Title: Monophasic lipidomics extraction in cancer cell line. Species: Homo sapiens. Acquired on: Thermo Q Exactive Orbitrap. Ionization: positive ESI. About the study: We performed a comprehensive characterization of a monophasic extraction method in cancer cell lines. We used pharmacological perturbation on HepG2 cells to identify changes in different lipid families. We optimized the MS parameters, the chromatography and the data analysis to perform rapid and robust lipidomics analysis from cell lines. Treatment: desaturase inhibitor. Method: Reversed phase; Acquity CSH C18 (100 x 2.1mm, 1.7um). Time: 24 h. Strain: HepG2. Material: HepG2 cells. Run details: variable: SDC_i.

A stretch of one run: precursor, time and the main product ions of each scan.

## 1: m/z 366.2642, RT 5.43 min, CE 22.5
88.1121  999

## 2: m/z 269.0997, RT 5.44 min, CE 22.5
65.9238  9 / 68.9482  8 / 116.1434  136 / 149.0239  12 / 167.0409  10 / 269.0991  999

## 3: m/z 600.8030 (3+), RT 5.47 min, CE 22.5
133.0859  23 / 153.7420  29 / 158.9560  23 / 171.6040  23 / 284.8882  63 / 324.5980  29 / 328.9480  31 / 386.8382  172 / 404.8470  999 / 415.2513  37 / 484.8149  40 / 502.8235  50 / 533.4243  40

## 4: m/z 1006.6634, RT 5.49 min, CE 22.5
321.1314  111 / 377.1949  426 / 415.1755  472 / 471.2357  172 / 487.1950  557 / 525.2449  153 / 527.2983  329 / 543.2561  398 / 563.2236  176 / 581.3118  134 / 599.3180  452 / 635.2467  950 / 653.2565  999 / 691.3071  402 / 709.3174  386 / 747.3735  362 / 765.3778  128 / 803.4268  110

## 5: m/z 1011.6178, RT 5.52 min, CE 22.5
142.9029  23 / 157.9624  24 / 354.6860  23 / 400.1767  25 / 516.7119  30 / 533.0745  23 / 536.6464  27 / 1011.6170  999

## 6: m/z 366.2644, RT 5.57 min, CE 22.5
88.1121  999

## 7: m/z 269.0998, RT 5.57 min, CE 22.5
116.1432  112 / 130.1586  9 / 149.0236  18 / 218.7655  10 / 269.0992  999

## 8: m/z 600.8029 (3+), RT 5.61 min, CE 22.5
133.0846  29 / 193.2450  29 / 229.7018  35 / 284.8480  22 / 284.8873  50 / 367.1543  36 / 386.8369  210 / 404.8475  999 / 415.2558  47 / 502.8259  59 / 557.0180  33 / 662.5981  40 / 1026.2119  36 / 1348.0667  40

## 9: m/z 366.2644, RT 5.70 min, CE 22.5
88.1121  999

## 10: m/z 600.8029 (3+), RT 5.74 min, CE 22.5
133.0853  21 / 164.9301  26 / 239.0265  20 / 255.7819  22 / 284.8890  33 / 330.8109  24 / 336.7154  23 / 386.8370  198 / 404.8473  999 / 415.2542  36 / 502.8218  40 / 742.9432  31 / 858.3395  38 / 1232.7096  46

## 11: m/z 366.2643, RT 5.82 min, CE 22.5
88.1121  999

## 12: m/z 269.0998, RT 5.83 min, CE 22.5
52.9902  8 / 100.9541  10 / 116.1434  115 / 121.1561  10 / 122.9312  10 / 142.1011  8 / 146.9081  10 / 149.0236  10 / 166.0272  10 / 269.0992  999

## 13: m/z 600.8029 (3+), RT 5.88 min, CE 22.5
148.4925  20 / 164.9309  22 / 179.9184  21 / 192.1452  22 / 211.8572  23 / 229.9436  28 / 232.0453  29 / 327.6093  24 / 382.8693  29 / 386.8366  206 / 404.8472  999 / 415.2491  40 / 502.8274  50 / 535.0500  30 / 1188.7960  40

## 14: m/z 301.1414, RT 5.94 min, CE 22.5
60.0604  14 / 88.1122  17 / 102.1276  90 / 203.1261  17 / 301.1405  999

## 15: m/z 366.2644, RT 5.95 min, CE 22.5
88.1121  999

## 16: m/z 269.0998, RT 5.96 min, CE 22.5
95.1057  9 / 116.1434  140 / 233.1898  10 / 235.7342  9 / 239.2798  9 / 269.0992  999

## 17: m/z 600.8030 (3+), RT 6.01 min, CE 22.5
159.8637  20 / 229.0622  20 / 238.8361  27 / 240.3145  20 / 262.0918  24 / 269.1881  24 / 304.5750  26 / 386.8386  190 / 404.8474  999 / 494.8643  34 / 588.0895  37 / 710.1137  31 / 1545.5251  39

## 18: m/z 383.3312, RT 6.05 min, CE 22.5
60.9616  20 / 88.0215  19 / 102.1279  28 / 142.9487  84 / 159.1174  21 / 164.9299  738 / 244.8969  35 / 262.9073  135 / 266.8779  366 / 271.2047  437 / 284.8888  663 / 346.8431  26 / 383.3307  999

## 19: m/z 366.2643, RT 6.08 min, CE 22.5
88.1121  999 / 91.2332  24

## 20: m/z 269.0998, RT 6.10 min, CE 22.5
71.0531  11 / 116.1434  123 / 241.0682  13 / 251.1999  19 / 269.0994  999

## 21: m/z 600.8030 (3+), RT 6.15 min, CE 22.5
164.9300  30 / 284.8889  52 / 386.8378  202 / 404.8469  999 / 919.4390  46 / 938.4590  45

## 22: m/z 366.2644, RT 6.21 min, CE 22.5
88.1121  999

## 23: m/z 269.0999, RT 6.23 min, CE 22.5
116.1433  121 / 149.0223  11 / 241.0667  12 / 267.1519  10 / 269.0992  999

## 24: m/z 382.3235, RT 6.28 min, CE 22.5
164.9302  187 / 183.1169  79 / 196.1245  197 / 197.1323  135 / 209.1326  256 / 210.1402  109 / 211.1475  66 / 223.1491  38 / 224.1557  89 / 225.1634  62 / 227.1435  40 / 237.1640  45 / 251.1792  379 / 266.8777  78 / 284.8885  181 / 349.2886  189 / 364.3122  999 / 367.2994  72

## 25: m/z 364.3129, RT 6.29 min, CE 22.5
62.0357  26 / 83.0620  28 / 142.0045  22 / 151.0969  30 / 183.1163  50 / 191.0703  26 / 196.1244  130 / 197.1324  60 / 209.1320  148 / 211.1485  27 / 224.1559  60 / 251.1783  225 / 349.2894  133 / 364.3117  999

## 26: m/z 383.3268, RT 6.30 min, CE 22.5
142.9482  98 / 164.9299  502 / 196.1238  75 / 197.1294  114 / 198.1366  101 / 209.1323  137 / 210.1358  214 / 211.1452  99 / 225.1613  51 / 251.1796  137 / 252.1826  276 / 262.9060  82 / 266.8776  359 / 284.8889  559 / 350.2911  176 / 365.3155  999 / 368.3029  40 / 383.3295  213

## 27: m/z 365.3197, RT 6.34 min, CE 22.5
88.1120  38 / 157.1012  72 / 159.1169  96 / 365.3197  999

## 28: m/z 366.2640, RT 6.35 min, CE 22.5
88.1121  999

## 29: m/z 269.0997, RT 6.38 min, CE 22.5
116.1434  119 / 149.0239  12 / 210.9391  9 / 269.0993  999

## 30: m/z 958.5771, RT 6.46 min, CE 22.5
150.8794  62 / 190.0708  55 / 225.9014  60 / 252.2704  87 / 264.2686  999 / 272.2590  76 / 292.2149  62 / 452.1312  63 / 506.4900  136 / 518.4920  929 / 520.5079  103 / 536.5040  755 / 596.3870  65 / 598.5889  59 / 694.4336  66 / 741.1171  75 / 860.6052  229 / 920.8494  65

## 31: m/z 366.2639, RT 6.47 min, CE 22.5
88.1121  999

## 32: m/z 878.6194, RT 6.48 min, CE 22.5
184.0733  999 / 252.2683  33 / 264.2687  203 / 506.4934  41 / 518.4934  147 / 536.5055  157

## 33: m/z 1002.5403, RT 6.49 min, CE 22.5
146.9355  30 / 147.1344  29 / 174.0194  29 / 326.7284  30 / 469.3819  35 / 536.1058  30 / 726.4171  36 / 1002.5421  999

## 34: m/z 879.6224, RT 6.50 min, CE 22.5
184.0733  999 / 185.0773  108 / 264.2683  178 / 265.2717  72 / 507.4939  27 / 518.4919  65 / 519.4957  142 / 536.5011  66 / 537.5098  152

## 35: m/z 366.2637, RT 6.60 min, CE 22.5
88.1121  999

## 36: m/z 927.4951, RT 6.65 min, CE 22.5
93.9686  45 / 210.8689  40 / 286.9901  998 / 454.4821  44 / 512.3370  58 / 927.4955  999

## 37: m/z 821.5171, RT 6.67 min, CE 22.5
82.9571  66 / 146.9818  127 / 184.0742  74 / 242.9228  81 / 339.2923  124 / 352.1889  83 / 540.4758  380 / 664.4664  935 / 701.4895  267 / 723.5414  999

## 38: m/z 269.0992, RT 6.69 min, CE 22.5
79.0771  11 / 116.1432  130 / 149.0232  19 / 181.9121  12 / 234.7321  13 / 241.0699  14 / 251.1996  14 / 269.0993  999

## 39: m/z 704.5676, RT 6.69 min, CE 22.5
184.0733  999 / 185.0771  37 / 186.0777  37

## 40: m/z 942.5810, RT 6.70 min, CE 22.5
169.1863  23 / 252.2698  48 / 264.2681  999 / 282.2796  122 / 364.2311  23 / 490.4999  57 / 502.4968  165 / 504.5173  39 / 520.5087  731 / 643.3900  25 / 652.7131  27 / 682.5577  36 / 741.1754  25 / 748.1331  28 / 844.6169  212

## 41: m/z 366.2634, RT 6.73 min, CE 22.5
88.1121  999

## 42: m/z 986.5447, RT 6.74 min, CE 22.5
134.8865  28 / 233.1775  37 / 346.9199  30 / 468.4123  32 / 470.2086  35 / 484.2452  33 / 497.7496  35 / 733.6416  40 / 796.2141  38 / 897.4531  38 / 986.5488  999

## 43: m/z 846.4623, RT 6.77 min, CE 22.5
146.9819  160 / 147.0130  74 / 178.9175  81 / 180.1212  82 / 257.7882  72 / 450.5460  70 / 525.3901  83 / 543.4384  299 / 589.9462  77 / 667.4241  355 / 726.5048  999

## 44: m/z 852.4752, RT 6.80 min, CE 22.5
85.0451  23 / 85.0497  34 / 405.4436  23 / 437.2097  24 / 765.4433  999 / 852.4804  215

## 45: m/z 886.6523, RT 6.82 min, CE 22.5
84.1120  24 / 88.1121  999 / 122.9547  27 / 130.8743  26 / 134.9922  26 / 153.8379  27 / 171.0008  26 / 374.1635  34 / 498.4456  31 / 508.9632  29 / 827.2290  34

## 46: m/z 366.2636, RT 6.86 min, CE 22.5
88.1121  999

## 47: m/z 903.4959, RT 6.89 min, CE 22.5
71.0951  44 / 109.0005  51 / 286.9902  999 / 439.7618  61 / 454.7945  55 / 625.5202  78 / 626.5238  291 / 696.8073  60 / 903.4960  916

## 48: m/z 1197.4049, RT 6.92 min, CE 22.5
483.2631  999 / 484.2743  222 / 491.9449  229 / 625.3802  373 / 629.6826  244 / 646.3310  343 / 1023.5101  294 / 1080.5083  299 / 1156.0305  258

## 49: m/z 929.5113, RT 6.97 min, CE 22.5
65.9897  33 / 84.9938  35 / 135.0544  38 / 181.9286  40 / 286.9903  884 / 317.3466  43 / 409.3095  55 / 929.5115  999

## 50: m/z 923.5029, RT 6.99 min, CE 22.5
88.1120  103 / 93.8568  91 / 104.0689  84 / 104.9555  98 / 200.0217  95 / 201.8616  122 / 298.9932  999 / 328.9859  131 / 339.2893  115 / 512.4407  133 / 790.8892  119 / 894.9230  120 / 917.6013  114 / 923.4935  644

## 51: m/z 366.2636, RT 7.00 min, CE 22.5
88.1121  999 / 91.2313  20

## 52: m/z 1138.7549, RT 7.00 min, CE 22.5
78.9455  58 / 219.1756  112 / 285.0077  74 / 305.7948  71 / 364.1166  82 / 372.2685  84 / 563.2264  959 / 581.6066  83 / 619.2921  564 / 675.3516  683 / 711.2773  87 / 729.2863  433 / 731.4125  999 / 785.3463  293 / 787.4738  93 / 843.5311  170 / 917.5868  102 / 1119.8455  81

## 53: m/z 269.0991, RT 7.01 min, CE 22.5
51.0178  12 / 116.1433  85 / 173.0932  13 / 265.2360  15 / 267.0603  12 / 269.0992  999

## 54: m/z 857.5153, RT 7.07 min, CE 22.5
184.0734  999 / 185.0768  109 / 207.9989  28 / 283.0188  375 / 575.5010  54 / 597.4871  31

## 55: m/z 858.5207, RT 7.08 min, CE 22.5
117.8569  22 / 184.0733  999 / 185.0773  192 / 186.0785  33 / 283.0186  714 / 284.0235  111 / 336.2746  24 / 503.1111  26 / 576.5081  56 / 627.2303  37 / 759.5773  25 / 858.5204  51

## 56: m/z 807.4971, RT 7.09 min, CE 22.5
184.0733  999 / 185.0770  113 / 207.9983  242 / 622.4862  64

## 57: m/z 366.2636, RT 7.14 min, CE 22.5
88.1121  999 / 91.2312  23 / 91.2376  25

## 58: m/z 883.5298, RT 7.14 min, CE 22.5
135.9813  50 / 184.0733  493 / 240.0773  41 / 283.0185  999 / 328.7902  45 / 552.0496  54 / 601.5154  160 / 623.5041  58 / 883.5209  161

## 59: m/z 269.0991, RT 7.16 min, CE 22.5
116.1434  103 / 149.0234  21 / 150.1471  13 / 209.9574  12 / 250.9622  13 / 251.2009  20 / 269.0992  999

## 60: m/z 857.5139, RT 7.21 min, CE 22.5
184.0733  999 / 185.0767  81 / 283.0187  446 / 313.2718  23 / 575.5018  67 / 597.4822  72 / 857.5212  60

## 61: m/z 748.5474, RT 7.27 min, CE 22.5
184.0732  999 / 563.5016  225 / 748.5553  107

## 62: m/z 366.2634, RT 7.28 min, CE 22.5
88.1121  999 / 91.2363  50

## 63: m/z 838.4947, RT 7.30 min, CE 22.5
59.9476  66 / 66.0553  77 / 87.8997  78 / 88.1121  348 / 146.9818  322 / 557.4546  502 / 653.5344  106 / 681.4443  457 / 740.5214  999

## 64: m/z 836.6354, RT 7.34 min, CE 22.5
88.1120  999 / 190.1915  25 / 319.2196  22 / 524.3513  23 / 536.5189  22 / 576.5029  94 / 651.5274  192

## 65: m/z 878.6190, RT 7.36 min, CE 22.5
109.1012  22 / 252.2678  54 / 264.2683  295 / 272.2592  32 / 282.2804  25 / 339.2880  47 / 341.3050  38 / 506.4930  78 / 518.4929  288 / 520.5098  38 / 536.5039  293 / 601.5190  999 / 860.6072  46

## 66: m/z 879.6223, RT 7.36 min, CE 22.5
66.9472  39 / 81.0701  23 / 252.2684  47 / 264.2683  253 / 265.2720  176 / 282.2783  21 / 339.2867  23 / 342.3080  22 / 506.4926  23 / 507.4966  79 / 518.4907  101 / 519.4963  239 / 521.5139  21 / 536.5047  124 / 537.5062  232 / 601.5204  221 / 602.5222  999 / 861.6052  61

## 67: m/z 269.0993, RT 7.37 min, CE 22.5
51.6397  12 / 57.4174  11 / 59.0726  12 / 61.5881  13 / 74.6102  14 / 75.3167  12 / 91.2314  21 / 91.2363  28 / 116.1432  97 / 229.4846  16 / 269.0992  999

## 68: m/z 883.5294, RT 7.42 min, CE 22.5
70.9113  24 / 137.0792  29 / 184.0733  669 / 282.9879  59 / 283.0187  999 / 340.3455  35 / 343.8166  32 / 601.5185  163 / 623.4965  181 / 713.7487  36 / 883.5179  232

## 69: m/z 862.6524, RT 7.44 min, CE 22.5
77.9884  20 / 88.1121  999 / 162.9112  24 / 163.8943  28 / 264.2664  42 / 275.1807  28 / 304.2549  32 / 325.9442  32 / 339.2897  57 / 363.2520  28 / 451.1640  25 / 562.8167  31 / 601.5198  41 / 602.5260  235 / 677.5514  42 / 761.2919  29

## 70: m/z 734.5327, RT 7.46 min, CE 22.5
86.0962  21 / 184.0733  999 / 185.0771  87 / 186.0775  68 / 549.4880  223 / 734.5347  276

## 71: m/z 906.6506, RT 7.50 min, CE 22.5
69.9492  31 / 81.0697  30 / 95.0855  36 / 224.2373  29 / 236.2377  148 / 264.2683  324 / 265.2514  25 / 282.2794  36 / 300.2891  22 / 328.3199  24 / 534.5213  140 / 546.5233  418 / 564.5358  349 / 627.5343  219 / 628.5375  463 / 629.5416  999 / 808.4847  335 / 888.6282  37

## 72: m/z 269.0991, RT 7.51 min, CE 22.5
116.1432  16 / 123.0798  10 / 139.9550  11 / 149.0231  14 / 269.0992  999

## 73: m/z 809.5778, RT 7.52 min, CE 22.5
86.0963  22 / 184.0733  999 / 185.0768  227 / 186.0777  149 / 207.9984  79 / 624.4990  25 / 625.5142  54

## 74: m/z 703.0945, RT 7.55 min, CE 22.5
184.0732  999
